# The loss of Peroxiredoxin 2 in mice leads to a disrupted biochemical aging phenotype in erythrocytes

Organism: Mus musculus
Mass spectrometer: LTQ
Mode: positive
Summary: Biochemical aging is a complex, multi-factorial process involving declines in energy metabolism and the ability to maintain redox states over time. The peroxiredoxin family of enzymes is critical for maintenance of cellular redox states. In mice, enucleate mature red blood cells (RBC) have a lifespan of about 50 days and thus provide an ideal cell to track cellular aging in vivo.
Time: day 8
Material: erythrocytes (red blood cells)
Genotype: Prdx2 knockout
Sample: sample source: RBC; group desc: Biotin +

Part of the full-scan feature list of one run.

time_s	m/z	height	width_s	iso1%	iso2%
330	500.2	1.0e5	2	-	-
330	302.2	9.2e4	2	-	-
330	303.3	8.8e4	3	-	-
330	320.1	8.2e4	2	-	-
330	130.2	7.9e4	21	-	-
331	428.1	1.0e6	2	28	-
331	496.3	7.9e5	2	26	8
331	518.3	2.8e5	2	35	-
331	433.3	2.0e5	3	33	-
331	472.2	1.0e5	2	-	-
331	454.1	4.0e5	2	28	-
331	362.0	3.2e5	3	29	-
331	420.2	2.3e5	2	24	-
331	425.4	1.9e5	2	-	-
331	842.6	2.3e5	2	57	-
331	722.2	1.6e5	4	55	-
331	864.5	1.1e5	2	42	-
331	844.6	1.1e5	2	44	29
332	345.1	9.6e4	3	-	-
332	484.2	7.9e4	2	41	-
332	663.3	3.9e5	4	45	-
332	680.1	3.3e5	4	58	18
332	522.3	2.3e5	2	28	-
332	367.2	9.8e4	6	-	-
332	361.4	8.9e4	2	-	-
333	530.2	1.0e6	2	36	10
333	544.3	5.8e5	2	29	-
333	480.1	5.7e5	2	35	7
333	768.5	3.9e5	2	47	16
333	552.3	2.1e5	2	30	-
333	832.4	1.8e5	3	61	-
333	834.5	1.6e5	2	62	-
333	332.1	1.4e5	2	23	-
333	648.4	1.3e5	2	31	-
333	742.5	1.2e5	2	45	-
333	766.5	1.2e5	2	-	-
333	824.4	1.2e5	2	56	23
333	594.3	1.2e5	1	35	-
333	502.2	1.1e5	2	-	-
333	685.5	9.7e4	4	-	-
